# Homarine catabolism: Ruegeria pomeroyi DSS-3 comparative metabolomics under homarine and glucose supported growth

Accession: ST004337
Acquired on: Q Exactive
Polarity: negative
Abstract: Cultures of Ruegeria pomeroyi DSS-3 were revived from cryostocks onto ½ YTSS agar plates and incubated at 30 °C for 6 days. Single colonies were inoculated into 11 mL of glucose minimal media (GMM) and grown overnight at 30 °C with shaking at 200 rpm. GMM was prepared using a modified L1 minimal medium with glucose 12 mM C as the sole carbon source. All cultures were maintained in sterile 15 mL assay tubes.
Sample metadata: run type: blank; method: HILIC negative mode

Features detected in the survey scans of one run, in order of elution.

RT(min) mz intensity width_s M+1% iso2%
17.90 151.0615 4.4e4 20 - -
17.90 149.0346 3.5e4 10 - -
17.90 115.0500 3.1e4 8 - -
17.90 168.0769 3.1e4 9 - -
17.90 176.0820 3.0e4 24 - -
17.90 200.0935 3.0e4 8 - -
17.92 121.0507 3.2e5 20 - -
17.92 105.0445 2.9e5 38 - -
17.92 123.0552 2.4e5 33 - -
17.92 107.0431 2.3e5 5 - -
17.92 86.0234 2.2e5 91 - -
17.92 98.0235 1.8e5 97 - -
17.92 90.0085 1.2e5 6 - -
17.92 172.0619 1.2e5 5 - -
17.92 173.0459 1.1e5 5 - -
17.92 190.0726 1.0e5 5 - -
17.92 198.0778 9.3e4 6 - -
17.92 94.0285 8.9e4 5 - -
17.92 119.0603 6.7e4 5 - -
17.92 179.0566 6.3e4 7 - -
17.92 225.0890 6.2e4 5 - -
17.92 193.0723 5.7e4 6 - -
17.92 210.0779 5.5e4 13 - -
17.92 174.0776 4.9e4 12 - -
17.92 159.0302 4.5e4 7 - -
17.92 154.0612 4.3e4 22 - -
17.92 104.0241 4.2e4 19 - -
17.92 180.0770 3.8e4 28 - -
17.92 168.0405 3.7e4 44 - -
17.92 255.0997 3.3e4 8 - -
17.92 227.2011 2.9e4 11 - -
17.96 100.9843 1.7e5 203 - -
17.98 155.0582 5.4e4 119 - -
17.98 99.0551 3.4e4 26 - -
17.98 158.0714 3.0e4 9 - -
18.00 66.0084 1.9e5 11 - -
18.00 94.0034 5.6e4 15 - -
18.01 203.0930 5.7e4 6 - -
18.01 213.0878 4.4e4 9 - -
18.01 158.0350 4.1e4 11 - -
18.01 169.0510 3.9e4 15 - -
18.01 176.0457 3.1e4 10 - -
18.01 72.9918 2.9e4 4 - -
18.08 280.9034 2.9e4 23 - -
18.10 61.0167 1.0e5 6 - -
18.10 227.3294 3.1e4 9 - -
18.13 76.9867 7.7e4 10 - -
18.13 184.0620 5.4e4 34 - -
18.13 129.0545 3.6e4 54 - -
18.13 72.9918 3.4e4 5 - -
18.15 156.0557 4.8e4 54 - -
18.15 142.0400 3.7e4 9 - -
18.15 98.9546 3.3e4 44 - -
18.16 165.0185 3.6e4 38 - -
18.18 214.0802 6.2e4 45 - -
18.19 141.0659 3.0e4 11 - -
18.21 168.0769 3.6e4 11 - -
18.21 153.0295 3.2e4 32 - -
18.23 115.0501 3.7e4 19 - -
18.23 230.1044 3.2e4 4 - -
18.24 188.0571 5.5e4 15 - -
18.24 104.0241 5.1e4 23 - -
18.24 116.0341 4.9e4 30 - -
18.24 135.0666 4.9e4 6 - -
18.24 147.0301 4.8e4 6 - -
18.24 205.0724 4.8e4 25 - -
18.24 243.0997 4.2e4 12 - -
18.24 157.0111 3.5e4 57 - -
18.24 232.0835 3.3e4 25 - -
18.26 105.0445 2.7e5 44 - -
18.26 160.0507 1.0e5 7 - -
18.26 61.0164 7.9e4 15 - -
18.26 320.8955 6.4e4 97 - -
18.26 200.0935 5.2e4 19 - -
18.26 141.0295 4.7e4 9 - -
18.26 227.3266 4.2e4 116 - -
18.26 204.0884 4.0e4 9 - -
18.26 61.0366 3.1e4 16 - -
18.26 203.0567 3.0e4 30 - -
18.26 255.0998 3.0e4 4 - -
18.29 257.9247 2.9e4 5 - -
18.31 61.0270 4.1e4 5 - -
18.33 61.0038 3.5e4 28 - -
18.38 80.9639 3.2e5 11 - -
18.39 149.0539 3.0e4 6 - -
18.41 61.0166 1.6e5 3 - -
18.42 116.9273 1.4e5 25 - -
18.42 259.9206 3.0e4 17 - -
18.44 61.0255 4.1e4 44 - -
18.44 68.9944 3.7e4 27 - -
18.44 61.0271 3.4e4 7 - -
18.47 95.0238 2.1e5 67 - -
18.47 66.0085 1.9e5 16 - -
18.47 201.0774 7.1e4 5 - -
18.47 162.0299 4.6e4 11 - -
18.47 204.0885 4.6e4 41 - -
18.47 196.0622 4.5e4 43 - -
18.47 72.9918 4.1e4 13 - -
18.47 180.0770 3.7e4 30 - -
18.47 167.0566 3.1e4 20 - -
18.52 76.9867 4.7e4 28 - -
18.52 76.0027 4.4e4 20 - -
18.54 151.0615 6.3e4 15 - -
18.54 177.0408 3.6e4 11 - -
18.54 61.0077 3.6e4 13 - -
18.54 135.0189 3.2e4 31 - -
18.54 199.0730 2.9e4 14 - -
18.56 227.3255 3.9e4 27 - -
18.56 158.0714 3.3e4 29 - -
18.56 226.0730 2.9e4 13 - -
18.57 137.0457 5.9e4 27 - -
18.57 146.0543 5.0e4 32 - -
18.57 176.0457 4.8e4 11 - -
18.57 162.0775 4.6e4 17 - -
18.57 200.0572 3.6e4 19 - -
18.57 149.0539 3.5e4 9 - -
18.57 199.0618 3.3e4 20 - -
18.57 207.0880 3.2e4 14 - -
18.59 165.0404 3.0e4 8 - -
18.59 141.0659 2.9e4 18 - -
18.59 73.0156 2.9e4 8 - -
18.61 358.8805 5.5e4 71 - -
18.61 99.0551 2.9e4 33 - -
18.61 220.0836 2.9e4 15 - -
18.62 336.8986 6.0e4 57 - -
18.64 100.9448 3.1e4 15 - -
18.65 120.0191 7.8e4 4 - -
18.65 230.1043 4.5e4 9 - -
18.65 147.0301 4.3e4 31 - -
18.65 148.0618 3.2e4 11 - -
18.65 229.0838 2.9e4 11 - -
18.67 298.9134 9.5e4 182 - -
18.67 107.0367 4.2e4 15 - -
18.67 129.0545 3.3e4 59 - -
18.67 122.0712 3.2e4 30 - -
18.69 61.0264 4.4e4 10 - -
18.71 61.0268 3.3e4 21 - -
18.72 280.9032 2.9e4 38 - -
18.74 61.0164 1.7e5 11 - -
18.77 104.0241 5.6e4 6 - -
18.77 94.0398 3.6e4 11 - -
18.82 183.0668 5.2e4 32 - -
18.82 141.0294 4.1e4 28 - -
18.82 79.0288 2.9e4 4 - -
18.85 158.0713 4.3e4 19 - -
18.85 176.0820 3.8e4 40 - -
18.85 132.0192 3.7e4 61 - -
18.85 226.0729 3.1e4 10 - -
18.89 214.0804 6.7e4 32 - -
18.89 78.9176 3.4e4 12 - -
18.90 80.9639 3.1e5 8 - -
18.90 258.9209 1.4e5 154 - -
18.92 259.9206 2.9e4 21 - -
18.94 61.0162 1.2e5 6 - -
18.94 61.0088 5.2e4 13 - -
18.94 61.0046 5.0e4 20 - -
18.94 142.0399 4.0e4 70 - -
18.94 76.0027 3.9e4 18 - -
18.94 221.1542 3.6e4 21 - -
18.94 156.9955 3.5e4 14 - -
18.95 74.9925 1.0e5 110 - -
19.00 227.3290 3.3e4 26 - -
19.00 155.0451 3.1e4 19 - -
19.00 122.0712 3.1e4 8 - -
19.02 141.0658 4.1e4 17 - -
19.02 147.0301 4.1e4 20 - -
19.02 93.0445 3.9e4 7 - -
19.02 180.0769 3.4e4 8 - -
19.02 164.0650 3.2e4 14 - -
19.03 61.0255 3.4e4 16 - -
19.07 380.9054 3.7e4 24 - -
19.08 146.0237 3.3e4 30 - -
19.10 61.0026 6.9e4 19 - -
19.10 276.9316 6.2e4 135 - -
19.12 257.9245 4.4e4 45 - -
19.12 116.9583 4.3e4 45 - -
19.12 77.9683 3.6e4 29 - -
19.13 82.0478 4.1e4 15 - -
19.15 200.0571 3.5e4 25 - -
19.17 61.0166 1.1e5 15 - -
19.20 177.0409 3.6e4 35 - -
19.22 121.0507 2.5e5 19 - -
19.22 154.0612 4.4e4 16 - -
19.22 61.0264 3.3e4 12 - -
19.23 113.0344 1.1e5 16 - -
19.23 132.0192 4.0e4 26 - -
19.23 82.9597 3.3e4 21 - -
19.23 203.0933 3.2e4 21 - -
19.23 217.0725 3.2e4 20 - -
19.25 164.9830 4.1e4 42 - -
19.26 115.0057 3.6e4 63 - -
19.28 284.2676 4.8e4 46 - -
19.30 214.0799 6.2e4 71 - -
19.30 230.1043 3.7e4 14 - -
19.31 134.0348 2.5e5 21 - -
19.31 232.0836 3.5e4 19 - -
19.33 174.0777 4.4e4 22 - -
19.33 162.0300 4.1e4 6 - -
19.33 93.0445 3.5e4 13 - -
19.33 115.0289 3.5e4 15 - -
19.33 158.0350 3.4e4 14 - -
19.36 66.0085 2.7e5 6 - -
19.36 161.0458 1.2e5 17 - -
19.36 141.0295 4.3e4 29 - -
19.36 243.0997 4.2e4 21 - -
19.36 168.0769 4.0e4 10 - -
19.36 280.9033 3.4e4 66 - -
19.36 83.0318 3.0e4 11 - -
19.41 125.0708 3.6e4 23 - -
19.43 61.0166 1.4e5 7 - -
19.43 123.0188 8.6e4 15 - -
19.43 147.0553 3.2e4 4 - -
19.43 78.9656 3.1e4 37 - -
19.43 122.0712 3.0e4 18 - -
19.44 66.0084 2.4e5 7 - -
19.44 107.0238 2.3e5 28 - -
19.44 198.9536 1.5e5 167 - -
19.44 187.0618 1.3e5 6 - -
19.44 115.0137 4.7e4 9 - -
19.44 76.0027 4.0e4 24 - -
19.44 123.0300 3.7e4 23 - -
19.44 61.0367 3.4e4 7 - -
19.44 137.0539 3.4e4 14 - -
19.44 180.0770 3.2e4 28 - -
19.44 169.0510 3.1e4 23 - -
19.46 168.0405 3.1e4 17 - -
19.48 61.0259 3.6e4 10 - -
19.53 61.0076 3.4e4 23 - -
19.53 242.9612 3.4e4 20 - -
19.53 190.0615 3.0e4 11 - -
19.55 61.0167 1.1e5 8 - -
19.59 61.0265 3.8e4 13 - -
19.63 61.0088 4.4e4 10 - -
19.64 227.3267 4.2e4 50 - -
19.64 61.0043 4.0e4 8 - -
19.64 138.9864 3.6e4 70 - -
19.64 143.0353 3.5e4 11 - -
19.64 188.0934 3.1e4 12 - -
19.64 203.0568 3.0e4 14 - -
19.66 95.0601 3.0e4 22 - -
19.67 197.9573 5.0e4 39 - -
19.69 120.0555 3.2e5 14 - -
19.69 142.0400 4.5e4 27 - -
19.69 162.0299 4.1e4 41 - -
19.69 199.0618 4.0e4 41 - -
19.69 190.0615 3.0e4 8 - -
19.69 96.0441 2.9e4 9 - -
19.71 235.1210 3.3e4 46 - -
19.71 103.0387 3.3e4 67 - -
19.72 73.0156 3.0e4 17 - -
19.76 134.0348 3.1e5 41 - -
19.76 97.0394 2.0e5 26 - -
19.76 138.0297 8.4e4 25 - -
19.76 94.0034 6.7e4 13 - -
19.76 76.0027 6.0e4 14 - -
19.76 61.0259 4.7e4 28 - -
19.76 79.0289 4.2e4 8 - -
19.76 232.0835 4.1e4 7 - -
19.76 84.0442 3.8e4 9 - -
19.76 169.0510 3.4e4 22 - -
19.76 112.0504 3.2e4 10 - -
19.78 213.0733 6.6e4 5 - -
19.78 194.9052 3.3e4 36 - -
19.79 92.0241 3.2e5 10 - -
19.82 96.9588 3.3e5 8 - -
19.82 220.9358 7.5e4 97 - -
19.82 135.0188 4.8e4 20 - -
19.82 129.0546 3.4e4 44 - -
19.87 176.0569 3.5e4 60 - -
19.89 147.0552 3.5e4 20 - -
19.89 226.0731 3.0e4 36 - -
19.91 96.9588 3.4e5 187 - -
19.91 77.9683 3.4e4 20 - -
19.92 228.9315 3.8e4 49 - -
19.92 120.9711 3.1e4 9 - -
19.94 255.0999 3.1e4 7 - -
19.96 61.0164 1.2e5 13 - -
19.96 107.0367 4.4e4 8 - -
19.96 115.0289 4.2e4 11 - -
19.96 155.0582 3.0e4 28 - -
19.97 204.0885 5.1e4 33 - -
19.97 79.0289 3.9e4 7 - -
19.97 167.0566 3.5e4 29 - -
19.97 200.0572 3.5e4 40 - -
19.97 220.0835 3.5e4 7 - -
19.97 99.0551 3.4e4 64 - -
19.97 168.0405 3.2e4 28 - -
19.97 207.0883 3.1e4 20 - -
19.97 217.0725 3.0e4 10 - -
19.99 61.0036 5.0e4 37 - -
19.99 229.0838 3.6e4 9 - -
19.99 108.0321 3.0e4 6 - -
20.01 221.1543 4.1e4 8 - -
20.02 155.0452 3.5e4 47 - -
20.02 168.0770 3.3e4 38 - -
20.02 241.0839 3.1e4 7 - -
20.04 178.0614 5.9e4 21 - -
20.04 180.9573 3.6e4 57 - -
20.04 153.0295 3.2e4 9 - -
20.05 262.9074 2.9e4 30 - -
20.07 213.0888 3.7e4 10 - -
20.09 61.0365 4.1e4 12 - -
20.12 227.2013 3.2e4 8 - -
20.14 284.2676 3.9e4 51 - -
20.15 61.0170 5.0e4 6 - -
20.17 146.0237 3.3e4 32 - -
20.19 120.9710 3.1e4 11 - -
20.22 182.0563 3.1e4 15 - -
20.27 173.9566 3.5e4 6 - -
20.27 155.0451 3.5e4 4 - -
20.27 115.0024 3.1e4 17 - -
20.28 100.9448 3.0e4 14 - -
20.30 61.0082 4.9e4 7 - -
20.30 172.0701 3.0e4 11 - -
20.32 116.9583 4.1e4 16 - -
20.32 172.9694 3.9e4 14 - -
20.32 82.9596 3.0e4 25 - -
20.33 61.0036 4.8e4 38 - -
20.33 168.0404 3.5e4 8 - -
20.35 98.0347 7.5e4 11 - -
20.35 211.0733 3.3e4 18 - -
20.37 61.0165 1.4e5 11 - -
20.37 232.9240 3.1e4 17 - -
20.38 127.0501 7.6e4 72 - -
20.38 61.0084 5.2e4 22 - -
20.38 153.0295 4.0e4 37 - -
20.40 214.0809 6.4e4 18 - -
20.41 61.0366 3.0e4 20 - -
20.43 61.0358 8.5e4 15 - -
20.43 147.0553 3.3e4 47 - -
20.45 225.0890 6.2e4 27 - -
20.45 232.0835 5.0e4 30 - -
20.45 117.0446 4.5e4 30 - -
20.45 190.0616 4.4e4 16 - -
20.45 141.0658 3.8e4 29 - -
20.45 229.0839 3.7e4 24 - -
20.45 127.0138 3.5e4 12 - -
20.45 79.0289 3.2e4 16 - -
20.46 227.3260 4.4e4 39 - -
20.46 146.0237 3.3e4 30 - -
20.48 115.0500 3.4e4 75 - -
20.48 182.0563 3.3e4 10 - -
20.49 213.0734 7.0e4 28 - -
20.49 137.0539 3.8e4 38 - -
20.49 94.0398 3.5e4 25 - -
20.49 194.0564 3.0e4 11 - -
20.51 125.0344 2.1e5 24 - -
20.51 156.0405 3.8e4 20 - -
20.51 165.0185 3.8e4 32 - -
20.51 168.0405 3.1e4 9 - -
20.53 205.0939 5.7e4 14 - -
20.53 155.0583 2.9e4 14 - -
20.54 117.0197 4.3e4 8 - -
20.54 97.0030 3.4e4 18 - -
20.54 168.0770 3.2e4 26 - -
20.54 165.0407 3.0e4 25 - -
20.54 328.9250 2.9e4 6 - -
20.56 119.0351 3.5e4 10 - -
20.56 164.0650 3.0e4 17 - -
20.57 137.0345 1.6e5 27 - -
20.57 138.0923 8.8e4 29 - -
20.57 204.0886 6.2e4 14 - -
20.57 61.0087 5.8e4 11 - -
20.57 199.0618 4.5e4 36 - -
20.57 176.0569 4.5e4 21 - -
20.57 155.0352 3.4e4 7 - -
20.57 99.0551 3.3e4 27 - -
20.57 240.0888 3.1e4 9 - -
20.57 148.0617 3.0e4 14 - -
20.57 206.0677 3.0e4 12 - -
20.59 144.0556 1.4e5 19 - -
20.59 89.0132 8.9e4 13 - -
20.59 200.0571 6.0e4 20 - -
20.59 149.0346 5.4e4 14 - -
20.59 180.0406 5.3e4 9 - -
20.59 115.0289 5.1e4 10 - -
20.59 207.0881 5.0e4 25 - -
20.59 219.0882 4.7e4 18 - -
20.59 169.0510 4.4e4 30 - -
20.59 243.0996 4.2e4 39 - -
20.59 226.0731 4.1e4 7 - -
20.59 241.0839 4.0e4 18 - -
20.59 112.0503 3.5e4 13 - -
20.59 217.0725 3.2e4 8 - -
20.62 214.0802 6.8e4 20 - -
20.64 213.0885 3.7e4 8 - -
20.65 129.0545 4.1e4 30 - -
20.65 126.0184 3.0e4 18 - -
20.67 74.9925 1.1e5 124 - -
20.67 135.0382 3.6e4 38 - -
20.67 123.0300 3.3e4 37 - -
20.67 93.0445 3.1e4 33 - -
20.68 101.0231 7.7e4 102 - -
20.68 242.1042 3.1e4 21 - -
20.70 196.0621 4.8e4 31 - -
20.70 168.0405 4.6e4 13 - -
20.70 61.0087 4.5e4 9 - -
20.70 178.0725 2.9e4 7 - -
20.70 85.0030 2.9e4 17 - -
20.73 78.9656 3.8e4 25 - -
